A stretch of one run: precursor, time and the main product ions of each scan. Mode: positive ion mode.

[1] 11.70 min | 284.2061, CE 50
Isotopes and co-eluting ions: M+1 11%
Mass;Abund
101.6973;1000
127.3049;917
229.9802;995
264.6562;930

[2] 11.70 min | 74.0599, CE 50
Mass;Abund
46.0650;1000

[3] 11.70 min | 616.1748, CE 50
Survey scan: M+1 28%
Mass;Abund
266.1852;189
483.1204;215
497.1418;424
498.1487;861
557.1663;838
592.2359;209
616.1766;1000

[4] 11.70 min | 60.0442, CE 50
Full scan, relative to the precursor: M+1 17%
Mass;Abund
42.0338;17
43.0177;332
45.0572;9
60.0443;1000

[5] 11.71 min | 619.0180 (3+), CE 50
Mass;Abund
185.1650;1000
201.1651;810
209.2429;770
212.3903;808
252.1692;678
403.6927;748
537.7994;910
723.0758;833
1486.3131;887

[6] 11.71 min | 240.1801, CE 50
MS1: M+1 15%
Mass;Abund
50.9305;469
58.0650;1000
80.8683;591

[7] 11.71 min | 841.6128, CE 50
Mass;Abund
411.1173;559
715.7317;658
823.7952;1000
836.8964;734

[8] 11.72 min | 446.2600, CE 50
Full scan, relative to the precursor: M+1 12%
Mass;Abund
70.0653;1000
72.2698;270
77.1736;293
116.8436;261
134.2972;244
156.4178;243
312.7510;260

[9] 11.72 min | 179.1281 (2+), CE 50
Mass;Abund
67.0541;235
70.0650;405
84.0806;1000
85.0646;154
92.0781;235
147.6122;265
152.0704;328
179.1286;427
228.1705;384
229.1536;293

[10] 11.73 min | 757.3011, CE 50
Mass;Abund
110.0715;987
192.9482;923
333.9452;884
417.1823;1000
582.0851;908

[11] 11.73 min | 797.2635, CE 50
Mass;Abund
84.0808;686
86.0960;394
110.0709;1000
120.0807;272
129.1027;327

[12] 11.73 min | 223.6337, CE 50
Mass;Abund
70.0653;1000
79.5888;274
96.4818;283
130.7007;281

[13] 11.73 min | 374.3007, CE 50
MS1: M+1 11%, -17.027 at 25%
Mass;Abund
58.5038;973
70.7983;901
103.1926;1000

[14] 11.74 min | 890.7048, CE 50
Mass;Abund
627.2628;1000

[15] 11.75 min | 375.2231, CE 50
Mass;Abund
84.0810;1000
221.1159;773
338.4067;836

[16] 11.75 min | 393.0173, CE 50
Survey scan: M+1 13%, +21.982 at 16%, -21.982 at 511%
Mass;Abund
142.9484;1000
181.0096;671
322.2529;577

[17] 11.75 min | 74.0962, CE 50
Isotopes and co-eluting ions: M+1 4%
Mass;Abund
46.0650;99
74.0964;1000

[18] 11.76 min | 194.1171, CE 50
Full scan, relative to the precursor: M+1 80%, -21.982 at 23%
Mass;Abund
54.0610;60
58.0652;287
107.0495;181
135.0442;1000
194.1178;447

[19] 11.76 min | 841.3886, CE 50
Mass;Abund
1032.5779;828
2832.5259;1000

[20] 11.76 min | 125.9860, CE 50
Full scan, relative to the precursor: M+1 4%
Mass;Abund
41.7773;372
42.9508;360
44.7714;398
62.3602;350
62.6699;342
108.0444;1000

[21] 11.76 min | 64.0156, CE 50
Mass;Abund
43.2169;805
58.8075;1000

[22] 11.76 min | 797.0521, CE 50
Mass;Abund
571.9152;1000
629.0043;870

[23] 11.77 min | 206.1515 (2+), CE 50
Mass;Abund
58.0651;255
60.0807;82
70.0651;141
84.0806;281
128.1069;27
138.0910;34
183.1489;30
184.1570;50
206.1518;1000
241.1547;107

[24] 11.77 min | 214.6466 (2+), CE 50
Mass;Abund
67.0542;276
70.0653;540
84.0806;1000
90.0545;264
92.3637;273
110.0971;231
147.6119;299
152.0708;357
228.1715;568
294.2175;544

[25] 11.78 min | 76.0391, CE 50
Mass;Abund
46.7986;904
66.2688;742
76.0398;1000

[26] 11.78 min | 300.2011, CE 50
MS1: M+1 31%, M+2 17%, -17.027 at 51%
Mass;Abund
54.0800;1000
55.2396;925
84.5000;879
86.3293;998
89.1829;833
91.5362;882
95.2349;884
95.2460;863
217.3105;855

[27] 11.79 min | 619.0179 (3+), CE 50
Mass;Abund
260.9824;798
277.8411;703
325.4184;692
580.9210;762
1129.8633;1000
1386.5874;902
1745.1677;941

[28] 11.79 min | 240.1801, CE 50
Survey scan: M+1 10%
Mass;Abund
58.0649;1000
95.0413;757
229.1267;711

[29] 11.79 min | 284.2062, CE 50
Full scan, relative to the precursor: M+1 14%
Mass;Abund
70.2383;976
70.5515;952
74.8646;988
125.3552;1000

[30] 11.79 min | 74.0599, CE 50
Mass;Abund
46.0651;1000

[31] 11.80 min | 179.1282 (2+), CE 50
Mass;Abund
67.0542;261
70.0651;420
84.0807;1000
85.0647;172
92.0781;211
147.6124;218
152.0705;327
179.1285;344
228.1705;364
229.1537;273

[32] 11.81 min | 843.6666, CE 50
Mass;Abund
110.0712;916
244.2993;887
412.2371;804
414.5076;788
452.8141;962
460.3133;1000
486.2171;909
539.2542;882

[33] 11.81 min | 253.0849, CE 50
Mass;Abund
70.0651;685
71.9388;403
98.0834;604
110.0718;475
207.0808;658
253.0857;1000

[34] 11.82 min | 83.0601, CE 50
Mass;Abund
42.0338;1000
83.0602;314

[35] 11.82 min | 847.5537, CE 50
Mass;Abund
121.0089;850
130.6303;787
494.6572;899
595.0197;1000

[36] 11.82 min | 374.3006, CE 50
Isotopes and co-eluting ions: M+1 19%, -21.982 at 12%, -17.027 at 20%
Mass;Abund
53.9344;950
60.8644;941
352.6336;1000
369.1465;987

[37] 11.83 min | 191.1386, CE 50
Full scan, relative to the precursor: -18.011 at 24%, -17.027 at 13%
Mass;Abund
47.7985;880
58.6810;1000
64.2801;837
92.5456;861
128.1068;811
139.7269;928
143.1398;792

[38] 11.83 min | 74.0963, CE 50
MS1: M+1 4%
Mass;Abund
46.0651;102
74.0964;1000

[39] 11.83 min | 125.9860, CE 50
Mass;Abund
73.8763;406
103.9233;356
106.0956;339
108.0445;1000

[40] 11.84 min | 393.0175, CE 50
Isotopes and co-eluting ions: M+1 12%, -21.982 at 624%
Mass;Abund
124.9374;587
142.9483;843
181.0097;889
256.9794;585
322.2539;1000

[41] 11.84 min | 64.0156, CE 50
Mass;Abund
43.6550;1000

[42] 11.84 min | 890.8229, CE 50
Mass;Abund
1015.0165;875
1356.6388;1000
1584.1340;891

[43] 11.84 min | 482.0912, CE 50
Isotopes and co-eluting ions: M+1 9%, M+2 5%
Mass;Abund
52.9671;899
54.2784;867
55.8340;848
101.7650;855
137.0472;938
339.4551;939
457.3309;1000

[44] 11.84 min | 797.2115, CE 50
Mass;Abund
84.0807;740
86.0966;437
110.0716;1000
120.0806;315
200.8254;277

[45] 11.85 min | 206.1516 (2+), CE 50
Mass;Abund
58.0650;259
60.0807;81
70.0651;141
84.0806;265
128.1069;28
138.0910;27
183.1487;27
184.1566;61
206.1517;1000
241.1541;94

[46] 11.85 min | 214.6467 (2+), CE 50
Mass;Abund
70.0653;687
84.0806;1000
90.0548;401
92.0784;235
152.0713;510
214.6468;249
228.1709;591
294.2175;751
322.2114;258
357.2480;243

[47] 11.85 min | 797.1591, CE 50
Mass;Abund
84.0807;487
86.0961;321
110.0712;1000
120.0813;343
129.1026;300

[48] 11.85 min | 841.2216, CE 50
Mass;Abund
442.9491;875
583.7012;915
790.7472;1000

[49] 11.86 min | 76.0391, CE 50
Mass;Abund
41.1810;990
44.7758;866
46.0470;888
46.0632;996
54.2453;882
57.9648;923
59.0287;909
67.5574;951
73.0379;903
76.0393;1000

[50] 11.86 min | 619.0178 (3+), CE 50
Mass;Abund
159.0924;929
269.2782;841
326.1805;807
525.9158;975
707.7278;1000

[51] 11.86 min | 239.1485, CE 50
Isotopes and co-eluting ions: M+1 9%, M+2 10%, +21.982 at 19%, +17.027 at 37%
Mass;Abund
84.0804;197
89.0593;1000
131.1174;206
227.8456;221

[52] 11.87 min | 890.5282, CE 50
Mass;Abund
415.5626;898
588.7880;897
612.0739;986
654.3649;919
675.8334;840
687.1114;943
715.1912;911
716.7001;1000
841.9020;855
855.4631;867

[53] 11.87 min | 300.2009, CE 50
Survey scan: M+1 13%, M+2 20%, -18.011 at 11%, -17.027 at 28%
Mass;Abund
66.8776;1000
67.1923;886
93.7464;750
94.3245;833
100.8879;918
159.4617;867
246.8751;865
258.6659;865
288.0939;849

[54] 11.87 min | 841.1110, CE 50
Mass;Abund
1193.7072;1000
1421.2496;892
1622.8265;911

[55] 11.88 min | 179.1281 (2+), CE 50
Mass;Abund
67.0541;204
70.0651;389
84.0807;1000
85.0646;168
92.0781;222
147.6124;167
152.0705;266
179.1284;302
228.1703;354
229.1536;245

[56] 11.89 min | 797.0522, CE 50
Mass;Abund
449.8747;782
456.8257;768
464.4215;840
473.0601;854
489.0090;957
501.7791;967
574.4111;863
643.4195;998
703.6157;1000
750.7797;793

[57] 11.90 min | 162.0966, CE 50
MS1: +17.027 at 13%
Mass;Abund
57.0809;53
87.0739;117
98.0615;92
100.0781;63
115.0878;1000
162.0967;157

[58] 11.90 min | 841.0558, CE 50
Mass;Abund
3011.1943;993
3187.2710;1000

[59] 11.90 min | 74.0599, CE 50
Mass;Abund
46.0651;1000
74.0601;57

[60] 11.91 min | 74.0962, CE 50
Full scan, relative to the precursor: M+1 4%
Mass;Abund
46.0650;108
74.0963;1000

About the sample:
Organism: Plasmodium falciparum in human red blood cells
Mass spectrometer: Thermo Orbitrap Exploris 240
This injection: treatment: vehicle (DMSO); strain: PfD7-GFP; time: 8 h; material: red blood cells; health: infected; chromatography: HILIC; Atlantis Premier BEH Z-HILIC (100 x 2.1mm, 1.7um)
Dataset: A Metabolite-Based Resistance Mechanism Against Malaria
